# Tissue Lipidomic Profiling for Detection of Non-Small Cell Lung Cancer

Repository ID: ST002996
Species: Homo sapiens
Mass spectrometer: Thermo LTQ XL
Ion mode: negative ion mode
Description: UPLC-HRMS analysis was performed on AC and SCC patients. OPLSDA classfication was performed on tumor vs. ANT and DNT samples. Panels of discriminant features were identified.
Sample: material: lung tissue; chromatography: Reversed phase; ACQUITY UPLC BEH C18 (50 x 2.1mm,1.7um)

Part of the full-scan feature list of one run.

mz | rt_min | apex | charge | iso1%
138.9691 | 15.49 | 4.0e4 | - | -
154.9641 | 15.49 | 2.7e4 | - | -
1066.8859 | 15.55 | 5.2e4 | - | -
1092.9016 | 15.57 | 2.6e4 | - | -
684.6063 | 15.59 | 4.4e4 | 1 | 56
1135.8723 | 15.59 | 4.2e4 | 1 | 83
1087.8523 | 15.59 | 2.8e4 | 1 | 57
139.0055 | 15.61 | 3.5e5 | - | -
265.1473 | 15.61 | 1.3e5 | - | -
229.9150 | 15.61 | 2.8e4 | - | -
204.9992 | 15.63 | 6.0e4 | - | -
469.1382 | 15.63 | 2.8e4 | - | -
145.0490 | 15.65 | 8.4e4 | - | -
470.1511 | 15.65 | 6.8e4 | - | -
311.1680 | 15.65 | 3.3e4 | - | -
187.9406 | 15.67 | 4.2e5 | - | -
1121.9230 | 15.67 | 1.1e5 | 1 | 78
232.9302 | 15.67 | 7.1e4 | - | -
725.9943 | 15.67 | 6.9e4 | 2 | 72
215.0195 | 15.67 | 5.0e4 | - | -
165.0179 | 15.67 | 5.0e4 | - | -
738.5007 | 15.67 | 4.1e4 | 2 | 75
229.9362 | 15.67 | 4.0e4 | - | -
306.0826 | 15.67 | 3.5e4 | - | -
339.1992 | 15.67 | 3.2e4 | - | -
168.0036 | 15.67 | 3.1e4 | - | -
186.9327 | 15.67 | 2.8e4 | - | -
233.9293 | 15.67 | 2.8e4 | - | -
723.4755 | 15.69 | 1.5e5 | 2 | 103
1095.9089 | 15.69 | 1.2e5 | 1 | 65
164.9927 | 15.69 | 1.2e5 | - | -
308.0980 | 15.69 | 7.8e4 | - | -
1119.8790 | 15.69 | 6.1e4 | 1 | 85
390.8693 | 15.69 | 3.9e4 | - | -
206.0196 | 15.69 | 2.9e4 | - | -
197.8067 | 15.71 | 3.6e5 | - | -
195.8096 | 15.71 | 2.4e5 | - | -
468.1348 | 15.71 | 1.8e5 | - | -
152.9926 | 15.71 | 1.4e5 | - | -
288.0718 | 15.71 | 8.6e4 | - | -
160.0138 | 15.71 | 7.6e4 | - | -
201.8009 | 15.71 | 4.0e4 | - | -
954.8486 | 15.71 | 4.0e4 | 1 | 63
1093.8634 | 15.71 | 3.4e4 | 1 | 78
124.0058 | 15.71 | 3.1e4 | - | -
139.0055 | 15.73 | 3.7e5 | - | -
1069.8888 | 15.73 | 4.6e4 | 1 | 66
928.8330 | 15.73 | 3.4e4 | 1 | 63
325.1836 | 15.73 | 3.2e4 | - | -
146.0444 | 15.73 | 3.0e4 | - | -
153.8671 | 15.75 | 3.1e4 | - | -
133.0126 | 15.75 | 2.9e4 | - | -
199.8038 | 15.79 | 1.5e5 | - | -
209.8487 | 15.79 | 1.2e5 | - | -
211.8494 | 15.79 | 6.5e4 | - | -
1110.9143 | 15.79 | 3.1e4 | 1 | 78
231.0149 | 15.79 | 3.0e4 | - | -
182.8553 | 15.81 | 8.8e4 | - | -
1094.9193 | 15.83 | 7.0e4 | - | -
1089.8686 | 15.83 | 3.7e4 | 1 | 79
212.8445 | 15.83 | 3.1e4 | - | -
1084.8865 | 15.83 | 2.9e4 | 1 | 86
180.8582 | 15.85 | 2.8e5 | - | -
136.8901 | 15.85 | 2.1e5 | - | -
178.8577 | 15.85 | 2.0e5 | - | -
176.8577 | 15.85 | 1.3e5 | - | -
210.8478 | 15.85 | 1.3e5 | - | -
180.8545 | 15.85 | 6.6e4 | - | -
184.8574 | 15.85 | 4.2e4 | - | -
181.8559 | 15.85 | 3.5e4 | - | -
177.8586 | 15.87 | 1.9e5 | - | -
174.8596 | 15.87 | 1.9e5 | - | -
182.8602 | 15.87 | 1.1e5 | - | -
208.8477 | 15.87 | 9.6e4 | - | -
135.8932 | 15.87 | 8.4e4 | - | -
214.8452 | 15.87 | 7.6e4 | - | -
179.8555 | 15.87 | 6.4e4 | - | -
1103.8963 | 15.87 | 3.1e4 | 1 | 61
212.8485 | 15.89 | 1.9e5 | - | -
206.8497 | 15.89 | 1.0e5 | - | -
179.8589 | 15.89 | 9.8e4 | - | -
214.8503 | 15.91 | 7.6e4 | - | -
132.8986 | 15.91 | 3.9e4 | - | -
118.8981 | 15.91 | 3.7e4 | - | -
237.0256 | 15.93 | 5.6e4 | - | -
213.8460 | 15.93 | 2.8e4 | - | -
404.1036 | 15.95 | 7.6e4 | - | -
152.0086 | 15.95 | 6.1e4 | - | -
187.0249 | 15.95 | 3.7e4 | - | -
137.8903 | 15.95 | 3.6e4 | - | -
161.8926 | 15.95 | 3.5e4 | - | -
216.8474 | 15.95 | 3.3e4 | - | -
378.9176 | 15.95 | 3.0e4 | - | -
195.8539 | 15.95 | 2.9e4 | - | -
115.9191 | 15.97 | 4.4e5 | - | -
455.1009 | 15.97 | 2.2e5 | 1 | 16
1123.9352 | 15.97 | 1.0e5 | 1 | 75
162.8920 | 15.97 | 8.1e4 | - | -
256.9543 | 15.97 | 7.8e4 | - | -
257.8184 | 15.97 | 7.2e4 | - | -
156.8934 | 15.97 | 6.6e4 | - | -
160.8912 | 15.97 | 6.6e4 | - | -
930.8479 | 15.97 | 6.6e4 | 1 | 65
176.8248 | 15.97 | 6.5e4 | - | -
159.8924 | 15.97 | 6.3e4 | - | -
190.8870 | 15.97 | 5.6e4 | - | -
119.9454 | 15.97 | 5.4e4 | - | -
242.9426 | 15.97 | 4.8e4 | - | -
184.8885 | 15.97 | 4.8e4 | - | -
223.0100 | 15.97 | 4.7e4 | - | -
223.9835 | 15.97 | 4.4e4 | - | -
169.8325 | 15.97 | 4.0e4 | - | -
164.8940 | 15.97 | 3.9e4 | - | -
167.8353 | 15.97 | 3.9e4 | - | -
222.8771 | 15.97 | 3.7e4 | - | -
146.8970 | 15.97 | 3.2e4 | - | -
158.8916 | 15.97 | 3.2e4 | - | -
167.0084 | 15.97 | 3.1e4 | - | -
920.8196 | 15.97 | 3.1e4 | 1 | 66
230.0312 | 15.97 | 2.9e4 | - | -
186.8867 | 15.97 | 2.9e4 | - | -
947.8389 | 15.97 | 2.7e4 | - | -
299.9183 | 15.99 | 2.4e5 | 1 | 14
136.9977 | 15.99 | 2.2e5 | - | -
377.0847 | 15.99 | 2.0e5 | 1 | 19
146.9645 | 15.99 | 2.0e5 | - | -
174.8276 | 15.99 | 1.9e5 | - | -
255.8213 | 15.99 | 8.3e4 | - | -
151.0134 | 15.99 | 5.7e4 | - | -
187.8875 | 15.99 | 5.2e4 | - | -
129.9742 | 15.99 | 5.0e4 | - | -
160.8405 | 15.99 | 4.8e4 | - | -
162.8376 | 15.99 | 4.6e4 | - | -
306.9369 | 15.99 | 3.9e4 | - | -
188.8865 | 15.99 | 3.8e4 | - | -
904.8326 | 15.99 | 3.5e4 | - | -
180.0035 | 15.99 | 3.4e4 | - | -
259.8154 | 15.99 | 3.0e4 | - | -
211.8815 | 15.99 | 3.0e4 | - | -
202.0353 | 15.99 | 2.7e4 | - | -
144.0263 | 16.01 | 1.8e5 | - | -
136.0137 | 16.01 | 1.6e5 | - | -
1097.9208 | 16.01 | 7.1e4 | 1 | 85
255.9284 | 16.01 | 4.9e4 | - | -
361.1626 | 16.01 | 3.7e4 | - | -
123.9005 | 16.01 | 2.6e4 | - | -
956.8644 | 16.03 | 5.8e4 | 1 | 86
262.7682 | 16.03 | 3.1e4 | - | -
132.8663 | 16.05 | 8.0e4 | - | -
1108.8669 | 16.05 | 6.3e4 | 1 | 86
122.0344 | 16.05 | 3.0e4 | - | -
376.0852 | 16.07 | 1.0e5 | - | -
134.8634 | 16.07 | 4.5e4 | - | -
194.0195 | 16.07 | 3.1e4 | - | -
150.8880 | 16.09 | 6.2e4 | - | -
260.7711 | 16.09 | 2.8e4 | - | -
224.8023 | 16.19 | 3.0e4 | - | -
248.8486 | 16.23 | 5.2e4 | - | -
274.9813 | 16.25 | 7.4e4 | - | -
932.8637 | 16.25 | 7.0e4 | - | -
958.8790 | 16.25 | 5.0e4 | 1 | 63
290.8650 | 16.25 | 2.7e4 | - | -
119.0064 | 16.27 | 3.6e4 | - | -
250.8463 | 16.27 | 3.0e4 | - | -
161.9770 | 16.29 | 2.9e4 | - | -
1136.8971 | 16.31 | 6.0e4 | 1 | 68
246.8517 | 16.31 | 4.9e4 | - | -
334.0750 | 16.31 | 3.8e4 | - | -
213.9098 | 16.31 | 2.7e4 | - | -
933.8675 | 16.39 | 5.1e4 | 1 | 33
138.0181 | 16.41 | 8.5e4 | - | -
112.9817 | 16.45 | 5.2e4 | - | -
115.9191 | 16.53 | 2.9e5 | - | -
248.9462 | 16.53 | 4.5e4 | - | -
215.0196 | 16.57 | 3.1e4 | - | -
118.0030 | 16.59 | 4.4e5 | - | -
121.0027 | 16.59 | 2.1e5 | - | -
141.0881 | 16.65 | 3.1e4 | - | -
118.0031 | 16.71 | 4.7e5 | - | -
115.9190 | 16.73 | 2.4e5 | - | -
144.0263 | 16.75 | 1.4e5 | - | -
215.0196 | 16.79 | 3.5e4 | - | -
115.9191 | 16.92 | 3.0e5 | - | -
118.0031 | 16.94 | 4.5e5 | - | -
126.9689 | 17.06 | 3.3e5 | - | -
248.9462 | 17.06 | 5.3e4 | - | -
112.9800 | 17.06 | 3.0e4 | - | -
138.0181 | 17.10 | 7.8e4 | - | -
119.0064 | 17.14 | 3.8e4 | - | -
215.0197 | 17.14 | 3.3e4 | - | -
115.9191 | 17.20 | 2.8e5 | - | -
215.0196 | 17.22 | 3.0e4 | - | -
135.0297 | 17.40 | 9.8e4 | - | -
115.9191 | 17.44 | 3.2e5 | - | -
197.8068 | 17.46 | 8.1e4 | - | -
195.8097 | 17.46 | 6.8e4 | - | -
207.8356 | 17.46 | 2.7e4 | - | -
205.8386 | 17.48 | 2.8e4 | - | -
137.0229 | 17.52 | 1.1e5 | - | -
215.0195 | 17.54 | 2.9e4 | - | -
138.0181 | 17.56 | 7.5e4 | - | -
248.9462 | 17.56 | 4.2e4 | - | -
119.0064 | 17.68 | 3.0e4 | - | -
144.0263 | 17.74 | 1.1e5 | - | -
858.6764 | 17.80 | 2.7e4 | - | -
